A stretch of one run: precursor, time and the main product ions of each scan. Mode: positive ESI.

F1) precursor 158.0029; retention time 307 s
158.003  22, 153.956  21, 148.018  22, 146.961  34, 135.970  33, 135.945  65, 133.974  49, 130.008  21, 128.951  145, 125.003  999, 117.960  201, 115.964  319, 107.951  20, 106.992  971, 102.092  47, 97.008  307, 94.944  20, 92.948  36, 90.948  25, 78.997  173, 76.933  63, 74.938  117, 55.935  107

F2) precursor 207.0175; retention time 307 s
184.969  299, 184.001  37, 174.984  77, 161.132  35, 149.096  56, 147.117  45, 133.975  185, 123.080  32, 116.972  47, 115.964  999, 107.086  33, 95.086  39, 93.070  39, 81.070  20

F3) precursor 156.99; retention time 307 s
133.975  170, 125.003  698, 115.964  999, 106.992  688, 102.092  21, 97.008  208, 92.948  96, 78.997  120, 74.938  297

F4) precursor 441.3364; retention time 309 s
395.329  69, 227.180  95, 217.158  80, 215.143  220, 201.127  87, 199.148  151, 187.148  83, 185.132  133, 177.127  82, 173.132  103, 171.116  71, 161.132  68, 159.116  110, 149.132  153, 147.116  99, 145.101  74, 137.132  994, 135.117  131, 133.101  111, 131.085  68, 123.117  472, 121.101  130, 119.086  98, 109.101  437, 107.086  151, 97.101  81, 95.086  999, 93.070  72, 85.065  110, 83.086  134, 81.070  704, 69.070  176, 67.055  93, 64.041  196, 57.070  130, 55.055  71

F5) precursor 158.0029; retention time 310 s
158.003  23, 153.956  20, 146.961  39, 135.970  42, 135.945  74, 133.974  58, 130.008  22, 128.951  145, 125.003  999, 117.960  248, 115.964  367, 107.951  20, 106.992  974, 102.092  48, 97.008  310, 94.944  22, 92.948  44, 90.948  24, 78.997  170, 76.933  72, 74.938  133, 55.935  112

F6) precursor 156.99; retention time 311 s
142.078  21, 133.975  169, 125.002  643, 115.964  999, 106.992  607, 97.008  184, 92.948  90, 78.997  112, 74.938  290

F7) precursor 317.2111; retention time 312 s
317.210  999, 315.222  42, 271.204  66, 259.170  44, 253.193  55, 211.148  60, 189.127  47, 159.117  73, 157.100  48, 151.111  61, 150.099  45, 149.096  860, 147.117  57, 147.080  86, 135.081  44, 121.101  85, 121.065  136, 119.086  71, 109.101  72, 107.085  153, 107.049  55, 106.087  68, 105.070  77, 99.044  42, 95.086  91, 95.049  45, 93.070  90, 88.076  39, 81.070  56, 69.070  43, 67.055  45, 65.885  72, 65.882  73, 60.045  90, 57.070  40, 55.055  59

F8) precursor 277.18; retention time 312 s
235.170  43, 175.112  42, 163.112  22, 161.132  47, 161.096  55, 157.101  37, 149.132  69, 149.096  37, 147.117  51, 145.101  22, 138.063  46, 137.060  999, 135.117  183, 133.101  61, 131.086  22, 125.060  21, 123.117  20, 121.101  177, 119.086  75, 111.044  103, 109.101  68, 109.065  61, 107.086  165, 105.070  58, 95.086  110, 93.070  198, 83.086  47, 81.070  207, 79.055  107, 69.070  68, 67.055  94, 55.055  21

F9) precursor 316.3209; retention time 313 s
316.320  999, 298.310  17, 159.117  19, 149.096  21, 121.065  16, 119.086  15, 109.101  16, 107.085  19, 106.086  740, 95.086  18, 93.070  24, 88.076  361, 85.101  77, 81.070  15, 71.086  106, 70.066  68, 57.071  137

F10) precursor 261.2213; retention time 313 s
261.221  693, 243.210  559, 215.180  92, 201.164  116, 192.962  81, 187.148  183, 177.164  139, 175.148  115, 173.132  238, 163.148  497, 161.133  333, 159.117  296, 149.132  658, 147.117  258, 145.101  340, 135.117  755, 133.101  353, 131.086  265, 123.117  102, 121.101  999, 119.086  295, 109.101  370, 107.086  842, 105.071  189, 97.065  121, 95.086  739, 93.070  952, 91.055  197, 85.065  53, 83.086  166, 81.070  696, 79.055  536, 69.070  189, 67.055  438, 57.070  95, 55.055  112

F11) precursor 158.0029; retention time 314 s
158.003  26, 153.956  21, 148.018  22, 146.961  38, 135.970  44, 135.945  63, 133.975  65, 130.008  22, 128.951  132, 125.003  999, 117.960  228, 115.964  375, 106.992  913, 102.092  45, 97.008  309, 94.944  25, 92.948  44, 90.948  23, 78.997  179, 76.933  79, 74.938  132, 55.935  103

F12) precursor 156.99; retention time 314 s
142.078  22, 133.975  164, 125.003  579, 115.964  999, 106.992  566, 97.008  188, 92.948  83, 78.998  102, 74.938  291

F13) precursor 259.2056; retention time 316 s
259.205  468, 241.195  257, 225.886  194, 215.180  83, 207.875  282, 201.163  316, 199.148  278, 185.132  351, 177.127  79, 175.148  70, 173.132  742, 171.117  323, 161.132  195, 159.117  999, 157.101  297, 147.117  552, 145.101  450, 143.086  350, 133.101  467, 131.085  402, 129.070  187, 121.101  197, 119.086  667, 117.070  227, 109.101  252, 107.086  229, 105.070  473, 95.086  242, 93.070  172, 91.054  187, 83.086  71, 81.070  325, 79.055  94, 69.070  178, 65.883  90, 57.071  67

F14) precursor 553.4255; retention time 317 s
553.423  480, 369.280  205, 341.247  227, 213.163  332, 199.148  425, 197.133  385, 187.148  326, 185.132  537, 183.117  321, 173.132  409, 171.117  535, 169.101  303, 161.132  306, 159.117  555, 157.101  635, 147.117  467, 145.101  625, 143.085  448, 133.101  527, 131.086  513, 129.070  291, 123.117  211, 121.102  525, 119.086  656, 109.101  571, 107.086  484, 105.070  326, 97.101  260, 95.086  999, 93.070  494, 83.086  245, 81.070  908, 79.055  266, 69.071  504, 67.055  672, 55.055  325

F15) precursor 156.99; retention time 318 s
142.078  29, 133.975  153, 125.003  554, 115.964  999, 106.992  526, 97.008  164, 92.949  90, 78.998  103, 74.938  306

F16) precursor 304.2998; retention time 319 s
304.300  645, 213.242  23, 212.237  588, 202.896  23, 95.086  26, 93.070  24, 92.058  45, 91.055  999, 58.066  367

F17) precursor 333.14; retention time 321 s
315.163  771, 223.026  123, 215.020  148, 211.026  138, 209.010  134, 207.031  114, 205.052  143, 203.021  248, 201.006  215, 199.026  286, 197.011  110, 195.031  132, 194.995  96, 193.015  122, 191.037  220, 189.006  999, 186.990  122, 185.011  502, 183.032  155, 182.995  153, 181.016  160, 179.036  110, 177.021  241, 174.990  674, 170.995  187, 169.016  282, 167.000  205, 165.021  101, 157.016  172, 155.000  214, 143.000  202, 140.985  249, 131.000  336, 116.985  127, 63.886  166, 63.883  179

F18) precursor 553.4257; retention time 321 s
553.427  405, 227.180  331, 213.164  354, 211.148  261, 199.149  407, 197.133  247, 187.148  271, 185.132  524, 183.116  384, 173.132  396, 171.117  515, 169.101  348, 159.117  594, 157.101  506, 147.117  440, 145.101  520, 143.086  366, 135.117  342, 133.101  507, 131.085  480, 129.070  216, 123.117  225, 121.101  389, 119.086  508, 109.102  456, 107.086  552, 105.070  446, 97.101  242, 95.086  999, 93.070  369, 83.086  405, 81.070  878, 79.055  307, 69.070  506, 67.055  591, 55.055  324

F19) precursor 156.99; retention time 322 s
142.078  28, 133.975  167, 125.003  619, 115.964  999, 106.992  581, 102.092  21, 97.008  173, 92.949  95, 78.998  107, 74.938  305

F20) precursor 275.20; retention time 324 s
275.200  710, 257.190  111, 256.214  89, 216.183  79, 199.148  75, 173.132  101, 171.117  92, 161.133  144, 160.120  48, 159.117  200, 157.101  93, 149.096  105, 147.117  482, 145.101  301, 143.085  70, 135.117  110, 135.080  49, 134.105  82, 133.101  999, 131.086  338, 121.101  180, 119.086  536, 117.070  118, 109.101  162, 109.065  47, 107.086  216, 105.070  681, 95.086  264, 93.070  305, 91.055  409, 83.086  134, 81.070  346, 79.055  105, 69.071  192, 67.055  240, 55.055  156

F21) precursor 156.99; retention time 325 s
142.077  29, 133.975  163, 125.003  561, 115.964  999, 106.992  539, 97.008  168, 92.948  94, 78.998  97, 74.938  301

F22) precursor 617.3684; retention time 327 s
385.235  57, 367.223  53, 329.171  41, 317.171  39, 245.115  42, 243.136  45, 231.135  41, 229.119  247, 218.123  40, 217.119  999, 168.969  33, 161.057  72, 149.057  153, 121.101  33, 95.097  39, 95.049  34

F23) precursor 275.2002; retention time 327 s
275.200  999, 257.189  153, 239.179  108, 219.174  242, 197.131  79, 185.132  86, 183.116  101, 173.132  233, 171.116  81, 161.132  269, 159.117  344, 157.100  87, 149.096  154, 147.116  849, 145.101  332, 135.117  108, 135.080  89, 133.101  966, 131.085  309, 121.101  264, 119.085  926, 117.070  167, 109.101  171, 109.065  126, 107.086  337, 105.070  920, 95.086  357, 93.070  364, 91.054  577, 83.086  194, 81.070  501, 79.055  230, 69.070  254, 67.055  326, 57.034  165, 55.055  210

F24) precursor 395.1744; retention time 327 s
312.118  56, 311.116  524, 182.154  164, 99.100  41, 98.097  999, 96.081  24, 85.065  34, 57.070  27

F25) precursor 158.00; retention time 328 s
148.018  22, 146.961  29, 142.077  22, 135.970  46, 135.945  61, 133.975  74, 130.008  21, 128.951  124, 125.002  999, 117.960  290, 116.961  24, 115.964  429, 106.992  942, 102.092  49, 97.008  301, 94.944  26, 92.948  44, 90.948  21, 78.997  175, 76.933  102, 74.938  164, 55.935  85

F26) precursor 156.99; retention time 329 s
142.078  24, 133.975  163, 125.003  483, 115.964  999, 106.992  475, 97.008  143, 92.948  87, 78.998  81, 74.938  302

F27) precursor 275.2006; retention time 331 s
275.200  965, 257.189  157, 185.132  150, 173.132  201, 171.118  91, 161.132  229, 161.096  72, 159.117  318, 157.101  158, 149.096  145, 147.117  746, 145.101  329, 143.085  147, 135.080  77, 133.101  999, 131.085  263, 123.080  72, 121.101  280, 121.065  85, 120.089  72, 119.086  703, 109.101  218, 109.065  184, 107.086  343, 107.049  72, 105.070  844, 95.086  331, 93.070  393, 91.055  440, 83.086  210, 83.050  71, 81.070  493, 79.055  205, 69.070  196, 67.055  215, 55.055  214

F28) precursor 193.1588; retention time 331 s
193.159  930, 176.151  66, 175.148  802, 151.112  115, 149.132  145, 147.117  142, 137.096  312, 135.117  905, 135.081  40, 135.044  121, 133.101  514, 133.065  67, 123.117  295, 123.081  141, 121.101  120, 119.086  428, 111.117  81, 111.081  84, 109.101  322, 109.065  999, 107.960  113, 107.086  508, 105.070  183, 99.081  90, 97.102  128, 97.065  69, 95.086  351, 95.050  346, 93.070  432, 85.065  158, 83.086  40, 81.070  266, 71.050  247, 69.071  310, 67.055  73, 55.055  86

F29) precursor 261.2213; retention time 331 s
261.221  451, 243.210  669, 203.179  666, 201.163  404, 192.962  207, 187.148  509, 185.133  83, 175.148  759, 173.132  461, 163.148  165, 161.132  345, 159.117  490, 149.132  190, 147.117  673, 145.101  407, 135.117  723, 133.101  502, 131.086  228, 123.117  222, 123.081  92, 121.101  999, 119.086  451, 113.096  88, 109.101  513, 107.086  715, 105.070  421, 95.086  799, 93.070  649, 83.086  91, 81.070  525, 79.055  172, 71.050  155, 69.070  219, 67.055  152, 65.885  87, 55.055  86

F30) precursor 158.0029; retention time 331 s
158.003  21, 148.018  20, 146.961  34, 142.078  22, 135.970  63, 135.945  49, 133.975  94, 130.008  22, 128.951  112, 125.003  999, 117.960  344, 116.961  26, 115.964  549, 106.992  930, 102.092  61, 97.008  312, 94.944  37, 92.948  69, 90.948  22, 78.998  173, 76.933  106, 74.938  185, 55.935  84

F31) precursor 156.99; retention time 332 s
142.078  30, 133.975  161, 125.003  479, 115.964  999, 106.992  462, 97.008  143, 92.948  92, 78.997  88, 74.938  300

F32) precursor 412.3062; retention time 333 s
226.767  46, 199.148  52, 185.133  62, 173.131  56, 171.117  62, 161.133  55, 161.097  52, 160.120  59, 159.117  161, 151.111  46, 147.117  70, 145.101  262, 135.117  86, 133.101  360, 131.086  82, 123.117  48, 121.101  275, 119.086  291, 117.070  49, 111.080  63, 109.101  257, 109.065  74, 107.086  425, 105.070  436, 95.086  338, 95.050  98, 93.070  999, 91.054  217, 85.065  164, 83.086  62, 81.070  545, 79.054  171, 69.071  74, 67.055  208, 64.936  339, 57.070  56

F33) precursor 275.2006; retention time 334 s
275.200  866, 257.190  147, 239.179  66, 173.132  185, 171.117  86, 161.133  234, 159.117  414, 149.096  400, 147.117  753, 145.101  349, 135.117  150, 135.081  67, 133.101  999, 131.086  312, 129.070  65, 121.102  253, 121.065  85, 119.086  865, 117.070  173, 109.102  246, 109.065  128, 107.086  463, 107.049  85, 105.070  829, 97.101  68, 97.065  189, 95.086  367, 93.070  507, 91.055  554, 83.086  230, 81.070  586, 79.055  262, 69.071  249, 67.055  293, 55.055  214, 55.018  151

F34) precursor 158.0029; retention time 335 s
146.961  29, 142.077  27, 135.970  56, 135.945  53, 133.975  84, 131.085  23, 130.008  22, 128.951  103, 125.003  999, 117.960  339, 116.962  24, 115.964  497, 106.992  913, 102.092  61, 97.008  298, 94.944  34, 92.948  53, 78.997  174, 76.933  100, 74.938  182, 55.935  82

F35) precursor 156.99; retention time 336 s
142.078  32, 133.975  171, 125.003  450, 115.964  999, 106.992  421, 97.008  140, 92.948  96, 78.997  76, 74.938  300

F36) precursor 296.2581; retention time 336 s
279.232  71, 261.222  42, 169.122  268, 155.143  52, 153.127  60, 149.132  37, 137.096  43, 135.116  161, 127.112  413, 123.117  63, 121.101  93, 119.086  100, 111.081  21, 109.101  274, 107.086  80, 105.070  38, 97.065  44, 95.086  199, 93.070  116, 91.054  38, 83.086  76, 81.070  213, 79.055  53, 69.070  91, 67.055  203, 58.074  23, 57.071  999, 55.055  42

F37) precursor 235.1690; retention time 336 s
235.169  999, 219.138  16, 217.159  14, 199.148  13, 180.110  36, 179.107  439, 177.128  13, 175.148  13, 159.117  35, 147.117  13, 133.101  19, 123.044  17, 121.101  14, 119.085  16, 107.086  20, 105.070  11, 95.086  17, 93.070  18, 81.070  17, 57.071  323

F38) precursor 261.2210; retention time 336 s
261.221  370, 243.211  664, 204.183  115, 203.179  999, 202.167  111, 201.164  430, 187.148  553, 175.149  207, 173.132  544, 163.148  237, 161.133  615, 159.117  427, 151.112  121, 149.133  378, 147.117  983, 145.101  506, 135.117  730, 133.101  670, 131.085  250, 123.117  208, 121.101  834, 119.086  424, 111.117  231, 109.101  775, 107.086  734, 105.070  447, 95.086  715, 93.070  664, 85.065  175, 83.086  159, 81.070  575, 79.055  155, 71.050  173, 69.071  461, 67.055  147, 55.055  121

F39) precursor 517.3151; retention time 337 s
410.664  36, 385.234  44, 329.172  227, 327.193  50, 311.161  128, 286.185  50, 285.182  999, 261.145  71, 245.114  43, 243.137  51, 231.135  139, 229.120  536, 217.121  185, 191.104  82, 186.927  38, 181.943  32, 168.067  37, 165.088  58, 163.854  36, 161.094  37, 161.057  172, 149.057  146, 106.904  31, 102.913  30, 95.086  44, 93.070  37, 80.024  148, 64.936  200

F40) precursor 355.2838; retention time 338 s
309.900  58, 308.900  314, 296.295  289, 276.873  58, 263.238  192, 258.863  93, 245.226  97, 189.163  63, 175.148  246, 163.148  110, 161.132  200, 149.133  105, 147.117  309, 145.101  103, 137.132  93, 135.117  332, 133.101  246, 131.086  76, 123.117  301, 121.101  547, 119.086  365, 109.101  652, 107.086  483, 105.070  217, 97.102  223, 97.065  75, 95.086  993, 93.070  430, 83.086  289, 81.070  999, 79.054  108, 69.071  540, 67.055  567, 65.886  77, 57.071  200, 55.055  184

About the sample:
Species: Euphorbiaceae
Mass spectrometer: Q-Exactive Plus
Preparation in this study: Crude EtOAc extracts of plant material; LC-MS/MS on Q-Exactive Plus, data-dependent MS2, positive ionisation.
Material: plant crude extract
Setting: New Caledonia
Extract: ethyl acetate
Method: Q-Exactive Plus, ddMS2, positive mode
Data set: New Caledonian Euphorbiaceae part2
Accession: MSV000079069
